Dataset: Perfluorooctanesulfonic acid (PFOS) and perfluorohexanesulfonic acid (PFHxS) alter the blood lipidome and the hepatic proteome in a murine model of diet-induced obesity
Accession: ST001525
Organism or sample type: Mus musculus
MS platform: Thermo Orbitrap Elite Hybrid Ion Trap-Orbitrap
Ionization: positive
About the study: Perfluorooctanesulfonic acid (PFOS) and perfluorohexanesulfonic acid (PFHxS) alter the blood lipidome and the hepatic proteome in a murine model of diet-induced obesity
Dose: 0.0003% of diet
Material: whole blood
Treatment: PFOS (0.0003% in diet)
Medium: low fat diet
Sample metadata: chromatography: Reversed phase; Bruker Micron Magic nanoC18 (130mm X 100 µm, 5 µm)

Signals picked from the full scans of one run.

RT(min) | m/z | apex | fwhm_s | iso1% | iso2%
12.45 | 469.106 | 1.0e3 | 19 | - | -
12.47 | 582.102 | 1.4e3 | 165 | - | -
12.63 | 430.888 | 1.1e4 | 14 | 9 | 88
12.63 | 428.891 | 4.8e3 | 14 | - | -
12.63 | 452.870 | 4.0e3 | 13 | - | -
12.63 | 454.867 | 2.7e3 | 13 | - | -
12.63 | 450.873 | 1.9e3 | 18 | - | -
12.70 | 464.150 | 1.2e3 | 39 | - | -
12.75 | 1072.307 | 3.5e3 | 11 | - | -
12.75 | 889.233 | 1.3e3 | 34 | - | -
12.77 | 363.070 | 2.9e3 | 21 | - | -
12.81 | 356.073 | 5.1e3 | 14 | - | -
12.88 | 464.143 | 1.0e4 | 476 | - | -
12.92 | 454.867 | 4.1e3 | 10 | - | -
12.92 | 456.864 | 1.9e3 | 14 | - | -
12.98 | 430.888 | 1.5e4 | 11 | 8 | 79
12.98 | 434.882 | 5.3e3 | 11 | - | -
12.98 | 452.870 | 4.9e3 | 11 | - | -
12.98 | 450.873 | 2.3e3 | 12 | - | -
12.98 | 436.879 | 1.4e3 | 12 | - | -
13.11 | 428.891 | 7.0e3 | 6 | 11 | -
13.11 | 433.889 | 1.1e3 | 20 | - | -
13.38 | 1072.307 | 1.9e3 | 30 | - | -
13.38 | 1074.307 | 1.6e3 | 36 | 51 | -
13.52 | 736.843 | 1.0e3 | 80 | - | -
13.76 | 464.150 | 1.1e3 | 24 | - | -
13.97 | 356.073 | 4.7e3 | 34 | - | -
13.99 | 447.123 | 6.4e3 | 651 | - | -
14.20 | 391.110 | 1.0e3 | 24 | - | -
14.25 | 369.129 | 2.5e3 | 18 | - | -
14.27 | 430.888 | 2.4e4 | 7 | 9 | 71
14.27 | 428.891 | 1.0e4 | 7 | 9 | -
14.27 | 452.870 | 8.0e3 | 7 | - | -
14.27 | 454.867 | 7.1e3 | 7 | - | -
14.27 | 434.882 | 6.2e3 | 7 | - | -
14.27 | 450.873 | 4.6e3 | 9 | - | -
14.27 | 456.864 | 2.5e3 | 9 | - | -
14.27 | 389.251 | 1.9e3 | 12 | - | -
14.27 | 436.879 | 1.6e3 | 7 | - | -
14.46 | 430.888 | 1.1e4 | 12 | - | -
14.46 | 428.891 | 5.6e3 | 10 | - | -
14.46 | 452.870 | 5.1e3 | 9 | - | -
14.46 | 434.882 | 4.1e3 | 12 | - | -
14.46 | 454.867 | 4.0e3 | 10 | - | -
14.77 | 452.870 | 2.1e3 | 8 | - | -
14.77 | 454.867 | 1.8e3 | 13 | - | -
14.90 | 407.096 | 4.6e3 | 14 | 18 | -
15.30 | 356.073 | 4.6e3 | 18 | - | -
15.65 | 815.214 | 2.3e3 | 6 | - | -
15.80 | 413.155 | 1.3e3 | 14 | - | -
15.87 | 781.824 | 2.4e3 | 11 | - | -
15.87 | 424.897 | 1.5e3 | 10 | - | -
16.18 | 436.879 | 1.5e3 | 19 | - | -
16.20 | 459.172 | 1.6e3 | 513 | - | -
16.20 | 600.868 | 1.1e3 | 44 | - | -
16.27 | 430.888 | 1.8e4 | 17 | 9 | 87
16.27 | 428.891 | 8.5e3 | 19 | 13 | -
16.27 | 434.882 | 6.0e3 | 16 | - | -
16.27 | 452.870 | 4.6e3 | 17 | - | -
16.27 | 454.867 | 4.1e3 | 17 | - | -
16.27 | 651.866 | 2.5e3 | 23 | - | -
16.27 | 450.873 | 2.4e3 | 17 | - | -
16.27 | 456.864 | 2.1e3 | 17 | - | -
16.27 | 509.874 | 1.1e3 | 15 | - | -
16.42 | 365.178 | 2.3e3 | 14 | - | -
16.52 | 451.122 | 5.4e3 | 19 | - | -
16.52 | 454.867 | 2.3e3 | 7 | - | -
16.54 | 452.870 | 2.9e3 | 7 | - | -
16.68 | 689.158 | 1.8e3 | 74 | - | -
16.70 | 760.219 | 1.5e3 | 35 | - | -
16.70 | 377.178 | 1.1e3 | 9 | - | -
16.73 | 707.335 | 1.1e3 | 12 | - | -
16.90 | 485.359 | 1.5e3 | 32 | 37 | -
16.93 | 617.136 | 1.5e3 | 226 | - | -
17.02 | 456.864 | 1.2e3 | 19 | - | -
17.05 | 452.870 | 3.4e3 | 15 | - | -
17.05 | 384.223 | 2.1e3 | 23 | - | -
17.11 | 533.191 | 1.8e3 | 334 | - | -
17.16 | 607.210 | 1.7e3 | 151 | - | -
17.19 | 367.196 | 1.3e4 | 14 | 14 | -
17.19 | 452.881 | 2.4e3 | 26 | - | -
17.19 | 917.798 | 1.4e3 | 36 | - | -
17.19 | 708.820 | 1.0e3 | 38 | - | -
17.23 | 838.838 | 3.2e3 | 28 | - | -
17.23 | 525.153 | 1.6e3 | 14 | - | -
17.23 | 376.899 | 1.5e3 | 28 | - | -
17.23 | 974.812 | 1.5e3 | 32 | - | -
17.23 | 702.803 | 1.1e3 | 24 | - | -
17.23 | 447.346 | 1.1e3 | 55 | - | -
17.26 | 657.822 | 1.3e3 | 27 | - | -
17.26 | 566.828 | 1.2e3 | 70 | 57 | -
17.26 | 481.834 | 1.1e3 | 33 | - | -
17.28 | 872.818 | 1.3e3 | 22 | - | -
17.30 | 436.870 | 1.1e3 | 41 | - | -
17.33 | 593.158 | 2.2e4 | 1139 | - | -
17.33 | 430.914 | 7.0e3 | 38 | - | -
17.33 | 515.891 | 3.7e3 | 29 | - | -
17.33 | 758.221 | 3.3e3 | 31 | - | -
17.33 | 669.173 | 2.9e3 | 59 | 48 | 21
17.33 | 687.200 | 2.4e3 | 35 | 31 | -
17.33 | 509.874 | 2.2e3 | 23 | - | -
17.33 | 652.145 | 1.7e3 | 181 | - | -
17.33 | 743.193 | 1.5e3 | 73 | 39 | -
17.37 | 424.897 | 2.1e3 | 41 | - | -
17.37 | 379.916 | 1.8e3 | 34 | - | -
17.37 | 690.159 | 1.0e3 | 19 | - | -
17.37 | 464.894 | 1.0e3 | 31 | - | -
17.43 | 365.157 | 1.1e3 | 9 | - | -
17.43 | 521.848 | 1.1e3 | 32 | - | -
17.45 | 350.187 | 8.6e3 | 9 | - | -
17.48 | 808.405 | 1.5e3 | 9 | - | -
17.55 | 409.204 | 3.9e3 | 15 | - | -
17.55 | 404.249 | 1.3e3 | 16 | - | -
17.55 | 580.124 | 1.3e3 | 317 | - | -
17.55 | 469.106 | 1.3e3 | 14 | - | -
17.55 | 495.241 | 1.2e3 | 26 | - | -
17.62 | 535.143 | 5.8e3 | 19 | - | -
17.62 | 471.096 | 1.1e3 | 74 | - | -
17.67 | 432.885 | 9.4e3 | 25 | - | -
17.67 | 513.161 | 1.4e3 | 18 | 18 | -
17.67 | 574.856 | 1.1e3 | 35 | 51 | -
17.70 | 521.257 | 1.6e4 | 32 | 22 | -
17.70 | 565.283 | 1.3e4 | 32 | - | -
17.70 | 454.867 | 2.7e3 | 21 | - | -
17.70 | 525.288 | 2.5e3 | 28 | - | -
17.70 | 450.873 | 2.3e3 | 22 | - | -
17.70 | 431.892 | 1.2e3 | 22 | - | -
17.70 | 464.150 | 1.0e3 | 19 | - | -
17.72 | 495.148 | 6.7e3 | 14 | 20 | -
17.72 | 653.335 | 5.0e3 | 30 | - | -
17.72 | 437.236 | 3.8e3 | 28 | 24 | -
17.75 | 738.370 | 2.2e3 | 11 | 83 | -
17.75 | 473.166 | 1.8e3 | 11 | - | -
17.75 | 451.122 | 1.5e3 | 11 | - | -
17.75 | 489.131 | 1.5e3 | 11 | - | -
17.75 | 449.121 | 1.4e3 | 150 | - | -
17.77 | 430.888 | 1.3e4 | 22 | - | -
17.77 | 389.178 | 9.8e3 | 13 | 15 | -
17.77 | 363.162 | 6.9e3 | 11 | 13 | -
17.77 | 428.891 | 5.9e3 | 22 | 12 | -
17.77 | 452.870 | 4.4e3 | 21 | - | -
17.77 | 434.882 | 4.0e3 | 31 | - | -
17.77 | 367.196 | 2.9e3 | 14 | 17 | -
17.77 | 456.864 | 1.7e3 | 21 | - | -
17.77 | 468.211 | 1.4e3 | 10 | - | -
17.77 | 358.207 | 1.4e3 | 11 | - | -
17.86 | 560.871 | 5.2e3 | 13 | - | -
17.86 | 696.846 | 4.9e3 | 21 | 11 | -
17.86 | 566.888 | 4.0e3 | 21 | - | -
17.86 | 702.863 | 3.6e3 | 19 | - | -
17.86 | 645.849 | 3.5e3 | 12 | - | -
17.86 | 787.841 | 3.3e3 | 12 | - | -
17.86 | 515.891 | 3.1e3 | 13 | - | -
17.86 | 651.866 | 2.9e3 | 22 | - | -
17.86 | 452.881 | 2.7e3 | 13 | - | -
17.86 | 832.821 | 2.7e3 | 13 | - | -
17.86 | 838.838 | 2.6e3 | 24 | - | -
17.86 | 781.823 | 2.5e3 | 24 | - | -
17.86 | 736.843 | 2.4e3 | 11 | - | -
17.86 | 424.897 | 1.7e3 | 11 | - | -
17.86 | 974.812 | 1.6e3 | 13 | - | -
17.86 | 968.795 | 1.6e3 | 12 | - | -
17.86 | 572.845 | 1.6e3 | 8 | 56 | -
17.86 | 730.826 | 1.4e3 | 8 | - | -
17.86 | 436.870 | 1.1e3 | 18 | - | -
17.89 | 923.815 | 2.1e3 | 19 | - | -
17.89 | 600.869 | 1.5e3 | 26 | - | -
17.89 | 1053.773 | 1.0e3 | 37 | - | -
18.00 | 1059.791 | 1.1e3 | 24 | - | -
18.13 | 362.024 | 1.6e3 | 285 | - | -
18.13 | 681.349 | 1.3e3 | 10 | 44 | -
18.13 | 555.172 | 1.1e3 | 28 | - | -
18.16 | 443.141 | 1.5e3 | 260 | - | -
18.25 | 428.249 | 4.5e4 | 16 | 17 | 2
18.25 | 449.178 | 1.9e3 | 14 | - | -
18.25 | 426.291 | 1.1e3 | 47 | - | -
18.30 | 569.179 | 1.1e4 | 12 | 18 | -
18.30 | 759.222 | 2.4e3 | 68 | - | -
18.30 | 563.162 | 1.8e3 | 9 | - | -
18.30 | 481.154 | 1.1e3 | 134 | 45 | -
18.30 | 539.267 | 1.1e3 | 59 | - | -
18.38 | 493.226 | 1.2e3 | 25 | - | -
18.50 | 448.275 | 1.9e3 | 13 | - | -
18.50 | 409.183 | 1.6e3 | 12 | - | -
18.53 | 453.230 | 2.2e3 | 19 | - | -
18.53 | 431.892 | 1.2e3 | 38 | - | -
18.58 | 454.867 | 2.2e3 | 19 | - | -
18.74 | 579.169 | 1.3e4 | 18 | 22 | 4
18.74 | 557.187 | 4.5e3 | 22 | 25 | -
18.74 | 552.232 | 2.5e3 | 22 | - | -
18.74 | 573.152 | 1.9e3 | 18 | - | -
18.74 | 535.205 | 1.1e3 | 16 | - | -
18.84 | 428.891 | 6.6e3 | 12 | - | -
18.87 | 539.174 | 1.1e4 | 11 | 25 | -
18.87 | 407.189 | 7.6e3 | 11 | 15 | -
18.87 | 452.870 | 3.7e3 | 12 | - | -
18.87 | 517.193 | 3.3e3 | 11 | - | -
18.87 | 454.867 | 2.8e3 | 12 | - | -
18.87 | 402.233 | 2.7e3 | 11 | - | -
18.87 | 385.207 | 1.4e3 | 11 | - | -
18.90 | 512.237 | 2.8e3 | 16 | - | -
18.90 | 495.148 | 2.1e3 | 13 | - | -
18.90 | 533.157 | 1.8e3 | 19 | - | -
18.90 | 495.211 | 1.1e3 | 11 | - | -
18.94 | 433.204 | 4.5e4 | 12 | 18 | 2
18.94 | 428.249 | 4.6e3 | 12 | 21 | -
18.94 | 569.179 | 1.4e3 | 10 | - | -
18.97 | 411.222 | 1.2e4 | 10 | 22 | -
19.09 | 509.874 | 1.6e3 | 55 | - | -
19.16 | 583.293 | 1.4e3 | 46 | - | -
19.24 | 687.200 | 2.0e3 | 328 | - | -
19.24 | 537.252 | 1.5e3 | 20 | - | -
19.24 | 607.188 | 1.3e3 | 14 | - | -
19.29 | 613.205 | 7.9e3 | 16 | 22 | -
19.29 | 493.204 | 4.0e3 | 14 | - | -
19.34 | 419.316 | 1.9e3 | 134 | - | -
19.36 | 432.885 | 1.1e4 | 31 | - | -
19.36 | 377.146 | 2.4e3 | 15 | - | -
19.36 | 492.301 | 1.8e3 | 18 | - | -
19.36 | 436.879 | 1.2e3 | 57 | - | -
19.41 | 453.210 | 4.8e3 | 12 | - | -
19.41 | 497.257 | 2.5e3 | 18 | - | -
19.54 | 627.838 | 1.4e4 | 12 | - | -
19.54 | 521.336 | 2.6e3 | 41 | - | -
19.61 | 430.888 | 1.3e4 | 31 | - | -
19.61 | 428.891 | 6.5e3 | 31 | - | -
19.61 | 434.882 | 4.9e3 | 31 | - | -
19.61 | 454.867 | 3.7e3 | 29 | - | -
19.61 | 456.864 | 1.3e3 | 59 | - | -
19.67 | 623.195 | 2.5e4 | 18 | 23 | 5
19.67 | 601.214 | 1.1e4 | 18 | 24 | -
19.67 | 596.258 | 9.3e3 | 19 | 23 | -
19.67 | 618.240 | 5.0e3 | 15 | 25 | -
19.67 | 617.178 | 3.8e3 | 24 | 21 | -
19.67 | 579.232 | 2.8e3 | 24 | 29 | -
19.67 | 523.132 | 2.0e3 | 521 | - | -
19.67 | 613.285 | 1.4e3 | 15 | - | -
19.67 | 759.170 | 1.4e3 | 28 | - | -
19.76 | 702.863 | 3.3e3 | 90 | - | -
19.79 | 446.260 | 4.4e3 | 13 | - | -
19.79 | 539.237 | 1.8e3 | 16 | - | -
19.81 | 583.201 | 1.3e4 | 11 | 18 | -
19.81 | 451.215 | 6.7e3 | 13 | 17 | -
19.81 | 556.263 | 6.6e3 | 20 | 26 | -
19.81 | 561.219 | 5.2e3 | 17 | 16 | -
19.81 | 578.245 | 3.0e3 | 13 | - | -
19.81 | 577.184 | 2.4e3 | 20 | - | -
19.81 | 429.233 | 2.0e3 | 10 | - | -
19.81 | 523.273 | 1.5e3 | 32 | - | -
19.81 | 622.364 | 1.3e3 | 38 | - | -
19.89 | 455.249 | 3.9e4 | 13 | 19 | -
19.89 | 472.275 | 2.6e4 | 14 | 20 | 4
19.89 | 613.205 | 3.0e3 | 13 | - | -
19.89 | 565.362 | 2.7e3 | 43 | - | -
19.89 | 627.320 | 2.0e3 | 50 | - | -
19.89 | 438.239 | 1.8e3 | 9 | - | -
19.89 | 605.338 | 1.2e3 | 41 | - | -
19.94 | 377.178 | 1.6e3 | 20 | - | -
19.94 | 581.278 | 1.5e3 | 23 | - | -
19.94 | 576.322 | 1.1e3 | 28 | - | -
20.11 | 657.231 | 3.0e4 | 10 | 23 | 4
20.11 | 537.231 | 1.1e4 | 14 | 26 | -
20.11 | 615.139 | 3.9e3 | 832 | - | -
20.11 | 651.214 | 3.2e3 | 10 | - | -
20.11 | 541.283 | 3.2e3 | 15 | - | -
20.11 | 411.223 | 2.6e3 | 19 | - | -
20.11 | 793.206 | 2.1e3 | 10 | - | -
20.11 | 787.189 | 1.6e3 | 10 | - | -
20.14 | 536.328 | 2.8e3 | 15 | - | -
20.14 | 535.236 | 1.8e3 | 33 | - | -
20.17 | 497.236 | 4.5e3 | 11 | - | -
20.36 | 392.288 | 1.8e3 | 134 | - | -
20.36 | 415.273 | 1.2e3 | 75 | - | -
20.43 | 667.221 | 4.1e4 | 16 | 23 | 5
20.43 | 645.240 | 1.8e4 | 19 | 24 | -
20.43 | 640.284 | 1.7e4 | 19 | 22 | 4
20.43 | 662.266 | 1.2e4 | 19 | 31 | -
20.43 | 381.022 | 1.1e4 | 18 | 17 | -
20.43 | 661.204 | 4.8e3 | 16 | 25 | -
20.43 | 671.346 | 2.5e3 | 42 | 33 | -
20.43 | 601.088 | 2.0e3 | 131 | - | -
20.43 | 376.066 | 1.8e3 | 15 | - | -
20.43 | 567.299 | 1.8e3 | 39 | 40 | -
20.43 | 803.196 | 1.8e3 | 16 | - | -
20.43 | 666.390 | 1.6e3 | 37 | - | -
20.43 | 649.365 | 1.4e3 | 24 | - | -
20.43 | 562.344 | 1.3e3 | 34 | - | -
20.50 | 623.258 | 6.4e3 | 21 | 28 | -
20.50 | 657.311 | 4.0e3 | 16 | 33 | -
20.55 | 627.227 | 1.1e4 | 23 | 27 | -
20.55 | 447.123 | 4.8e3 | 48 | - | -
20.57 | 600.290 | 8.4e3 | 18 | 22 | -
20.57 | 605.245 | 4.9e3 | 23 | 27 | -
20.57 | 583.263 | 2.8e3 | 26 | - | -
20.57 | 566.888 | 2.6e3 | 22 | - | -
20.57 | 787.841 | 1.6e3 | 38 | - | -
20.62 | 622.271 | 4.7e3 | 23 | 18 | -
20.62 | 495.241 | 4.2e3 | 18 | 26 | -
20.62 | 490.286 | 3.7e3 | 14 | - | -
20.62 | 511.779 | 2.2e3 | 9 | - | -
20.62 | 621.209 | 2.0e3 | 19 | - | -
20.62 | 476.199 | 1.2e3 | 87 | - | -
20.62 | 522.770 | 1.2e3 | 9 | - | -
20.66 | 452.870 | 4.8e3 | 14 | - | -
20.66 | 550.217 | 2.2e3 | 278 | - | -
20.66 | 620.348 | 1.9e3 | 23 | - | -
20.66 | 625.304 | 1.7e3 | 17 | - | -
20.66 | 617.316 | 1.3e3 | 22 | - | -
20.73 | 657.231 | 5.6e3 | 14 | - | -
20.81 | 581.257 | 1.9e4 | 16 | 21 | -
20.81 | 580.354 | 3.7e3 | 19 | - | -
20.81 | 585.309 | 2.9e3 | 19 | - | -
20.86 | 701.257 | 2.2e4 | 19 | 31 | -
20.86 | 695.240 | 3.2e3 | 16 | - | -
20.92 | 430.888 | 1.6e4 | 14 | - | -
20.92 | 432.885 | 1.2e4 | 14 | - | -
20.92 | 428.891 | 7.3e3 | 14 | - | -
20.92 | 541.262 | 7.0e3 | 14 | - | -
20.92 | 452.870 | 4.9e3 | 14 | - | -
20.92 | 450.873 | 2.6e3 | 14 | - | -
20.92 | 389.251 | 2.0e3 | 10 | - | -
20.92 | 421.205 | 1.9e3 | 28 | - | -
20.97 | 579.262 | 2.4e3 | 33 | - | -
20.97 | 606.370 | 1.7e3 | 28 | - | -
21.03 | 843.408 | 2.4e3 | 11 | - | -
21.03 | 693.390 | 1.5e3 | 37 | - | -
21.06 | 696.846 | 2.5e3 | 15 | - | -
21.06 | 838.837 | 1.8e3 | 18 | - | -
21.11 | 710.416 | 2.1e3 | 33 | 50 | -
21.17 | 711.248 | 3.5e4 | 17 | 27 | 5
21.17 | 684.311 | 2.1e4 | 15 | 27 | -
21.17 | 706.292 | 1.8e4 | 17 | 22 | -
21.17 | 689.266 | 1.8e4 | 18 | 26 | -
21.17 | 667.284 | 8.3e3 | 18 | 29 | -
21.17 | 701.337 | 8.3e3 | 17 | 30 | -
21.17 | 705.230 | 3.3e3 | 15 | - | -
21.17 | 847.222 | 2.6e3 | 17 | - | -
21.17 | 364.110 | 2.0e3 | 22 | - | -
21.17 | 574.307 | 1.6e3 | 29 | - | -
21.22 | 367.119 | 4.5e3 | 17 | 33 | -
21.28 | 644.316 | 9.0e3 | 15 | 31 | -
21.28 | 671.253 | 8.6e3 | 15 | 28 | -
21.28 | 534.312 | 5.9e3 | 15 | - | -
21.28 | 649.271 | 5.7e3 | 15 | - | -
21.28 | 666.297 | 5.4e3 | 15 | - | -
21.28 | 661.342 | 2.9e3 | 15 | - | -
21.28 | 664.375 | 1.7e3 | 14 | - | -
21.28 | 586.303 | 1.1e3 | 32 | - | -
21.34 | 539.268 | 6.8e3 | 20 | - | -
21.34 | 616.139 | 2.1e3 | 328 | - | -
21.34 | 760.401 | 1.1e3 | 43 | - | -
21.34 | 615.346 | 1.1e3 | 20 | - | -
21.42 | 625.283 | 2.0e4 | 17 | 28 | 20
21.42 | 745.283 | 1.4e4 | 17 | 29 | -
21.42 | 433.204 | 1.3e4 | 21 | - | -
21.42 | 624.380 | 5.7e3 | 17 | - | -
21.42 | 629.335 | 3.5e3 | 17 | - | -
21.42 | 701.257 | 3.4e3 | 13 | - | -
21.42 | 453.343 | 2.4e3 | 17 | - | -
21.42 | 581.258 | 2.1e3 | 17 | - | -
21.42 | 389.178 | 1.8e3 | 17 | - | -
21.49 | 477.231 | 3.9e4 | 21 | - | -
21.49 | 544.118 | 1.3e3 | 313 | - | -
21.57 | 585.288 | 8.0e3 | 15 | - | -
21.57 | 754.442 | 3.3e3 | 32 | - | -
21.57 | 381.225 | 2.3e3 | 53 | - | -
21.57 | 369.212 | 2.1e3 | 32 | - | -
21.57 | 380.203 | 1.8e3 | 29 | - | -
21.62 | 623.288 | 2.2e3 | 37 | - | -
21.62 | 618.333 | 1.9e3 | 29 | - | -
21.62 | 505.226 | 1.3e3 | 12 | - | -
21.62 | 601.306 | 1.2e3 | 16 | - | -
21.67 | 425.215 | 2.2e3 | 99 | - | -
21.67 | 557.095 | 1.1e3 | 132 | - | -
21.67 | 412.210 | 1.1e3 | 16 | - | -
21.67 | 481.154 | 1.1e3 | 107 | - | -
21.70 | 371.315 | 3.3e3 | 55 | - | -
21.70 | 540.159 | 2.3e3 | 310 | - | -
21.70 | 624.236 | 1.8e3 | 171 | - | -
21.70 | 469.082 | 1.5e3 | 203 | - | -
21.70 | 565.071 | 1.4e3 | 107 | - | -
21.70 | 631.863 | 1.3e3 | 56 | - | -
21.70 | 686.410 | 1.2e3 | 46 | - | -
21.70 | 409.115 | 1.2e3 | 129 | - | -
21.76 | 541.121 | 1.5e4 | 391 | 40 | 28
21.76 | 389.132 | 1.5e4 | 16 | 28 | -
21.76 | 755.274 | 1.3e4 | 19 | 31 | -
21.76 | 728.336 | 1.2e4 | 19 | 30 | -
21.76 | 750.318 | 9.2e3 | 19 | 37 | -
21.76 | 733.292 | 7.4e3 | 19 | 35 | -
21.76 | 745.363 | 5.6e3 | 19 | - | -
21.76 | 441.298 | 5.1e3 | 64 | 36 | -
21.76 | 633.370 | 4.6e3 | 59 | 26 | -
21.76 | 386.123 | 4.1e3 | 16 | - | -
21.76 | 711.310 | 3.4e3 | 19 | - | -
21.76 | 470.098 | 2.8e3 | 382 | - | -
21.76 | 431.092 | 2.8e3 | 71 | - | -
21.76 | 386.015 | 2.1e3 | 20 | - | -
21.76 | 465.230 | 2.0e3 | 24 | - | -
21.76 | 469.329 | 2.0e3 | 121 | - | -
